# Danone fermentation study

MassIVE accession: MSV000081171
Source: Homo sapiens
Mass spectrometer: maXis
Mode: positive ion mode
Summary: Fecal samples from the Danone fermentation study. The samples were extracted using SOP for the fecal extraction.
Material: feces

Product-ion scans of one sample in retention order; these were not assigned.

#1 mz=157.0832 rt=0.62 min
|m/z|intensidade|
|:---|:---|
|97.028|14.1|
|112.074|6.4|
|114.042|7.2|
|116.945|4.4|
|124.012|9.6|
|133.030|7.7|
|133.978|5.7|
|139.110|5.2|
|145.023|7.4|
|157.082|100.0|

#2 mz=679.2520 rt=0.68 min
|m/z|intensidade|
|:---|:---|
|332.812|4.4|
|337.104|24.7|
|338.104|8.0|
|344.961|4.0|
|364.994|4.1|
|365.136|100.0|
|366.143|19.2|
|373.102|4.0|
|403.114|4.4|
|450.061|5.3|

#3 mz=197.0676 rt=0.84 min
|m/z|intensidade|
|:---|:---|
|133.028|6.5|
|136.931|6.1|
|140.046|11.4|
|141.055|4.7|
|153.099|5.8|
|173.062|7.4|
|174.042|6.3|
|181.091|6.3|
|195.057|5.2|
|197.065|100.0|

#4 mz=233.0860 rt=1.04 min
|m/z|intensidade|
|:---|:---|
|105.033|100.0|
|164.112|31.7|
|171.090|21.1|
|187.096|20.2|
|188.016|16.3|
|215.028|23.1|
|216.027|18.3|
|219.020|31.7|
|221.068|20.2|
|221.874|18.3|

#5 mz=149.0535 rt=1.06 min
|m/z|intensidade|
|:---|:---|
|105.033|100.0|
|121.099|4.7|
|127.003|5.9|
|130.006|7.6|
|134.041|12.3|
|135.046|11.4|
|135.106|17.0|

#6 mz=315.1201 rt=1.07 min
|m/z|intensidade|
|:---|:---|
|105.034|11.3|
|149.059|100.0|
|150.062|10.9|

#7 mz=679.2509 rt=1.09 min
|m/z|intensidade|
|:---|:---|
|337.105|40.5|
|338.115|12.1|
|339.115|9.9|
|365.134|100.0|
|366.140|22.3|
|367.138|6.2|
|481.956|5.5|
|498.497|5.7|
|543.339|5.5|
|619.508|5.4|

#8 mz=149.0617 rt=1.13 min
|m/z|intensidade|
|:---|:---|
|84.046|1.1|
|95.081|1.6|
|102.942|1.8|
|105.033|13.4|
|106.022|1.2|
|112.012|1.3|
|127.047|2.0|
|128.019|1.3|
|134.041|1.2|
|149.060|100.0|

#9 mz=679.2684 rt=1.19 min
|m/z|intensidade|
|:---|:---|
|139.043|6.0|
|337.102|44.9|
|338.108|4.6|
|365.135|100.0|
|366.139|30.2|
|367.139|5.2|
|376.975|4.3|
|444.028|4.3|

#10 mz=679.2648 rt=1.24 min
|m/z|intensidade|
|:---|:---|
|317.043|5.6|
|337.108|34.7|
|338.102|15.0|
|351.896|5.4|
|365.009|9.0|
|365.136|100.0|
|365.272|5.8|
|366.138|24.3|
|466.966|5.3|
|632.132|6.2|

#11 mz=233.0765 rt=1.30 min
|m/z|intensidade|
|:---|:---|
|84.083|4.1|
|105.030|4.5|
|144.079|4.3|
|188.066|5.8|
|196.101|4.9|
|209.062|8.0|
|209.967|4.9|
|213.884|6.6|
|233.080|100.0|

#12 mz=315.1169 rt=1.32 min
|m/z|intensidade|
|:---|:---|
|105.032|11.2|
|149.059|100.0|
|150.063|10.4|

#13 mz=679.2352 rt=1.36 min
|m/z|intensidade|
|:---|:---|
|114.066|4.5|
|243.029|4.7|
|285.037|4.7|
|303.075|5.2|
|337.103|71.1|
|338.110|6.6|
|339.111|7.3|
|365.094|5.0|
|365.137|100.0|
|366.138|14.9|

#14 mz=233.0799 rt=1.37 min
|m/z|intensidade|
|:---|:---|
|105.029|7.2|
|132.997|6.7|
|152.103|6.7|
|188.059|7.2|
|197.012|13.6|
|209.066|6.9|
|210.066|9.8|
|214.150|6.9|
|223.079|8.9|
|233.078|100.0|

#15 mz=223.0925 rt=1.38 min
|m/z|intensidade|
|:---|:---|
|105.035|15.5|
|138.066|7.5|
|156.986|9.3|
|159.968|8.0|
|163.028|8.0|
|163.109|6.7|
|176.109|7.3|
|200.056|7.5|
|216.937|9.8|
|223.096|100.0|

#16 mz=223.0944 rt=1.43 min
|m/z|intensidade|
|:---|:---|
|105.046|9.0|
|113.964|12.6|
|148.950|8.1|
|176.082|15.0|
|178.118|10.7|
|181.023|10.0|
|206.078|6.7|
|207.145|7.1|
|215.016|6.7|
|223.092|100.0|

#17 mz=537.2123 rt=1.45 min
|m/z|intensidade|
|:---|:---|
|179.071|4.4|
|225.080|4.2|
|225.113|16.6|
|335.184|4.9|
|337.103|100.0|
|338.105|20.9|
|397.093|4.4|
|467.093|5.4|

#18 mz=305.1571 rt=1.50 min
|m/z|intensidade|
|:---|:---|
|89.025|6.3|
|139.038|6.1|
|141.090|6.3|
|169.039|5.8|
|210.043|8.6|
|223.087|7.1|
|226.970|5.8|
|260.102|7.1|
|283.025|15.7|
|305.156|100.0|

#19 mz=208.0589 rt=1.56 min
|m/z|intensidade|
|:---|:---|
|106.031|4.7|
|143.995|4.9|
|144.047|8.6|
|151.030|4.2|
|162.054|100.0|
|163.057|14.7|
|190.050|30.7|
|191.049|9.2|
|205.977|4.9|
|208.062|26.3|

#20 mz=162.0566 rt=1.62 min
|m/z|intensidade|
|:---|:---|
|98.960|8.2|
|100.995|8.5|
|116.057|12.9|
|117.977|8.2|
|138.043|15.4|
|144.045|8.5|
|150.993|11.6|
|151.059|10.4|
|159.014|12.3|
|162.053|100.0|

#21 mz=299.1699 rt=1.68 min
|m/z|intensidade|
|:---|:---|
|133.086|14.4|
|171.118|11.4|
|175.092|9.6|
|177.112|16.8|
|202.050|9.6|
|225.074|13.2|
|277.023|16.5|
|282.212|9.6|
|283.175|100.0|
|299.170|84.1|

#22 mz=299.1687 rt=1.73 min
|m/z|intensidade|
|:---|:---|
|89.062|15.7|
|129.099|10.9|
|133.086|13.4|
|141.056|10.6|
|150.072|11.7|
|213.136|10.9|
|230.140|12.3|
|283.176|69.1|
|297.126|11.1|
|299.168|100.0|

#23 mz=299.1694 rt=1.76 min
|m/z|intensidade|
|:---|:---|
|89.060|10.6|
|90.061|5.6|
|207.117|3.8|
|216.044|5.2|
|241.118|5.0|
|263.059|5.5|
|269.071|5.0|
|281.173|4.6|
|283.169|26.6|
|299.171|100.0|

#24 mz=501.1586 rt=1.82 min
|m/z|intensidade|
|:---|:---|
|151.043|8.1|
|185.081|10.9|
|285.167|11.4|
|320.112|7.9|
|339.065|7.9|
|348.076|8.8|
|361.947|7.9|
|366.060|9.3|
|483.047|7.9|
|501.157|100.0|

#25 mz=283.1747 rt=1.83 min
|m/z|intensidade|
|:---|:---|
|89.058|100.0|
|90.063|10.8|
|133.086|81.2|
|149.059|10.2|
|177.111|43.1|
|184.033|8.4|
|206.199|7.7|
|239.152|11.5|
|254.099|8.4|
|265.138|9.0|

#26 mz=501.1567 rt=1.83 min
|m/z|intensidade|
|:---|:---|
|137.063|7.2|
|151.115|7.4|
|169.042|9.0|
|185.076|6.2|
|197.048|6.6|
|231.074|6.2|
|327.680|7.0|
|334.094|6.4|
|453.140|6.2|
|501.158|100.0|

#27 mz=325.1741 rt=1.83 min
|m/z|intensidade|
|:---|:---|
|101.063|11.6|
|131.080|9.0|
|189.101|15.9|
|207.112|31.9|
|213.074|8.0|
|215.062|8.6|
|225.125|12.4|
|306.155|12.0|
|323.121|8.6|
|325.177|100.0|

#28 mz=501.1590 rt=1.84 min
|m/z|intensidade|
|:---|:---|
|185.085|23.9|
|247.076|8.0|
|319.155|8.5|
|319.676|11.8|
|343.080|8.0|
|407.017|7.8|
|429.407|8.7|
|432.079|8.9|
|499.161|10.5|
|501.162|100.0|

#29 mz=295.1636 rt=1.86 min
|m/z|intensidade|
|:---|:---|
|101.060|8.6|
|110.063|12.2|
|195.114|24.9|
|195.991|8.4|
|214.014|8.6|
|214.079|8.9|
|231.100|8.6|
|275.055|9.2|
|293.109|8.9|
|295.161|100.0|

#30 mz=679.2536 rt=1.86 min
|m/z|intensidade|
|:---|:---|
|143.071|14.0|
|185.087|4.6|
|337.105|51.9|
|338.104|6.3|
|365.135|100.0|
|366.140|22.6|
|367.131|5.6|
|439.079|4.6|
|659.207|4.3|
|676.273|4.2|

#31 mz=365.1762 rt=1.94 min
|m/z|intensidade|
|:---|:---|
|93.069|26.9|
|136.081|34.8|
|167.068|89.5|
|218.153|28.7|
|227.130|30.4|
|231.050|29.6|
|236.149|31.3|
|325.106|28.7|
|340.018|26.9|
|347.172|100.0|

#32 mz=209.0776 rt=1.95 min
|m/z|intensidade|
|:---|:---|
|105.045|8.8|
|148.117|10.2|
|149.025|7.4|
|149.058|14.5|
|149.926|7.4|
|152.088|10.5|
|169.117|11.6|
|184.120|9.4|
|193.135|10.5|
|209.076|100.0|

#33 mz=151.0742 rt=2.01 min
|m/z|intensidade|
|:---|:---|
|105.069|37.9|
|122.021|34.5|
|123.082|100.0|
|128.019|34.5|
|132.006|77.6|
|135.103|93.1|
|138.014|32.8|
|143.056|56.9|
|146.043|62.1|
|151.072|84.5|

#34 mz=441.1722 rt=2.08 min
|m/z|intensidade|
|:---|:---|
|149.023|3.7|
|166.088|3.7|
|204.074|5.9|
|259.085|3.5|
|278.087|3.1|
|279.124|4.6|
|302.133|3.9|
|390.136|3.7|
|438.208|3.3|
|441.173|100.0|

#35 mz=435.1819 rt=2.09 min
|m/z|intensidade|
|:---|:---|
|133.075|17.7|
|165.093|24.2|
|177.057|10.4|
|217.170|11.4|
|257.118|13.5|
|293.153|17.0|
|305.102|22.5|
|312.193|10.4|
|401.087|10.0|
|435.188|100.0|

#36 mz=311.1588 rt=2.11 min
|m/z|intensidade|
|:---|:---|
|155.028|23.0|
|177.036|23.0|
|181.045|25.5|
|209.130|27.3|
|246.067|23.0|
|263.086|44.7|
|277.022|21.1|
|281.034|27.3|
|309.128|34.2|
|309.176|100.0|

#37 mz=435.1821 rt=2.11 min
|m/z|intensidade|
|:---|:---|
|127.043|8.6|
|137.060|10.7|
|211.028|7.8|
|221.076|7.8|
|233.079|9.4|
|255.033|9.1|
|316.111|8.3|
|321.020|8.9|
|325.084|9.4|
|435.184|100.0|

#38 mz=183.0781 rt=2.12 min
|m/z|intensidade|
|:---|:---|
|126.044|7.9|
|131.967|4.1|
|141.959|13.8|
|159.911|4.2|
|159.970|21.7|
|161.064|9.1|
|164.073|9.5|
|164.108|4.4|
|170.940|4.1|
|183.079|100.0|

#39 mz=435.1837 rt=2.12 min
|m/z|intensidade|
|:---|:---|
|99.048|7.1|
|154.053|7.9|
|196.105|10.2|
|223.069|11.0|
|233.092|6.6|
|257.136|8.8|
|277.081|6.8|
|327.995|11.0|
|388.120|6.8|
|435.183|100.0|

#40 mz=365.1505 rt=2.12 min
|m/z|intensidade|
|:---|:---|
|84.047|7.4|
|123.044|6.7|
|125.075|6.3|
|204.081|5.8|
|217.079|6.3|
|248.899|7.4|
|275.111|6.2|
|305.096|9.4|
|362.207|6.2|
|363.162|100.0|

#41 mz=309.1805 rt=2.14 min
|m/z|intensidade|
|:---|:---|
|123.083|20.8|
|139.040|24.8|
|184.007|13.7|
|209.129|32.6|
|222.083|16.3|
|290.098|16.3|
|307.118|15.3|
|307.158|19.2|
|307.189|21.2|
|309.176|100.0|

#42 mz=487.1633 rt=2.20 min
|m/z|intensidade|
|:---|:---|
|209.079|58.4|
|210.078|6.5|
|301.071|100.0|
|302.077|16.9|

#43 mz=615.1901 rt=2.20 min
|m/z|intensidade|
|:---|:---|
|301.073|10.2|
|337.105|100.0|
|338.107|24.1|

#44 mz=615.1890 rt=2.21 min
|m/z|intensidade|
|:---|:---|
|301.071|11.4|
|337.104|100.0|
|338.105|21.8|
|339.113|5.8|

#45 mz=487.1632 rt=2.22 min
|m/z|intensidade|
|:---|:---|
|209.079|42.0|
|211.079|4.4|
|299.097|4.1|
|301.072|100.0|
|302.075|15.1|

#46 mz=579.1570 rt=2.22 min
|m/z|intensidade|
|:---|:---|
|91.961|5.7|
|139.035|7.0|
|267.145|7.3|
|299.144|7.3|
|301.009|6.1|
|301.073|100.0|
|302.074|20.1|
|303.076|10.5|
|337.104|23.0|
|577.187|10.8|

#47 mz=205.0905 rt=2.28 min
|m/z|intensidade|
|:---|:---|
|121.100|5.7|
|123.082|6.5|
|145.015|5.7|
|161.064|18.2|
|162.973|5.7|
|169.119|5.1|
|173.110|5.9|
|183.079|18.8|
|190.239|5.7|
|205.091|100.0|

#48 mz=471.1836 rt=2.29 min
|m/z|intensidade|
|:---|:---|
|181.051|10.7|
|203.057|6.1|
|234.081|8.3|
|235.088|10.1|
|243.084|8.8|
|291.093|6.5|
|468.247|7.8|
|469.200|10.0|
|469.265|7.4|
|471.184|100.0|

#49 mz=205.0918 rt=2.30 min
|m/z|intensidade|
|:---|:---|
|79.055|9.2|
|119.994|8.0|
|161.064|29.4|
|181.097|10.1|
|183.074|20.2|
|185.093|9.8|
|189.041|11.3|
|192.055|9.8|
|201.875|12.2|
|205.090|100.0|

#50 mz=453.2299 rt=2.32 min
|m/z|intensidade|
|:---|:---|
|146.063|7.0|
|166.090|4.7|
|195.044|4.6|
|241.155|5.2|
|435.215|23.3|
|436.179|6.6|
|436.227|4.9|
|449.104|4.9|
|451.212|13.4|
|453.231|100.0|

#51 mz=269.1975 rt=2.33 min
|m/z|intensidade|
|:---|:---|
|99.045|8.4|
|112.088|77.1|
|151.057|5.7|
|175.116|5.9|
|187.107|6.4|
|208.095|8.6|
|223.128|6.2|
|233.159|6.2|
|237.046|5.9|
|269.197|100.0|

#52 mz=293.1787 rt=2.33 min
|m/z|intensidade|
|:---|:---|
|97.075|7.3|
|125.098|6.7|
|198.112|7.7|
|214.118|10.9|
|245.137|7.3|
|259.067|7.3|
|273.086|6.9|
|284.173|11.0|
|290.139|7.3|
|293.179|100.0|

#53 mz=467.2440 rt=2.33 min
|m/z|intensidade|
|:---|:---|
|225.085|9.1|
|254.996|8.2|
|259.964|8.6|
|275.036|9.8|
|298.128|8.2|
|367.151|8.6|
|385.163|8.6|
|399.137|8.9|
|455.146|9.8|
|467.245|100.0|

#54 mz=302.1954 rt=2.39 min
|m/z|intensidade|
|:---|:---|
|102.090|9.0|
|112.080|7.1|
|140.073|11.5|
|144.102|6.7|
|230.082|7.1|
|266.179|13.5|
|267.178|6.3|
|279.066|6.6|
|300.183|6.6|
|302.193|100.0|

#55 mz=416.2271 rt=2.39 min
|m/z|intensidade|
|:---|:---|
|89.058|26.2|
|123.115|10.5|
|133.084|36.0|
|196.123|7.4|
|202.104|9.8|
|216.090|11.0|
|216.122|33.9|
|217.132|8.7|
|285.154|6.5|
|416.230|100.0|

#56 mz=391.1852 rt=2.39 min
|m/z|intensidade|
|:---|:---|
|136.052|11.9|
|151.039|23.9|
|161.057|21.4|
|168.101|10.6|
|193.004|10.6|
|264.105|10.6|
|351.983|13.3|
|360.153|11.1|
|389.207|13.9|
|391.186|100.0|

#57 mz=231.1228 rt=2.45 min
|m/z|intensidade|
|:---|:---|
|84.079|10.2|
|87.080|16.4|
|112.079|9.6|
|132.093|12.4|
|157.088|13.6|
|163.994|9.6|
|176.097|8.8|
|186.109|8.8|
|213.119|9.9|
|231.122|100.0|

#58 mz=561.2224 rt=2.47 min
|m/z|intensidade|
|:---|:---|
|195.033|6.6|
|213.043|16.7|
|231.054|52.9|
|232.057|6.1|
|249.063|40.3|
|250.068|4.9|
|387.132|100.0|
|388.137|24.8|
|389.134|5.8|
|405.143|6.4|

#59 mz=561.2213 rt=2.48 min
|m/z|intensidade|
|:---|:---|
|195.034|6.4|
|213.043|17.9|
|231.053|31.5|
|249.063|37.1|
|250.068|7.4|
|337.104|5.5|
|387.133|100.0|
|388.136|20.5|
|389.137|5.4|
|405.141|6.2|

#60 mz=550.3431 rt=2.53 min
|m/z|intensidade|
|:---|:---|
|89.059|30.2|
|101.059|12.5|
|133.085|24.1|
|267.156|20.3|
|337.104|66.3|
|338.106|19.8|
|481.264|20.5|
|533.319|100.0|
|534.324|23.6|
|550.340|59.0|
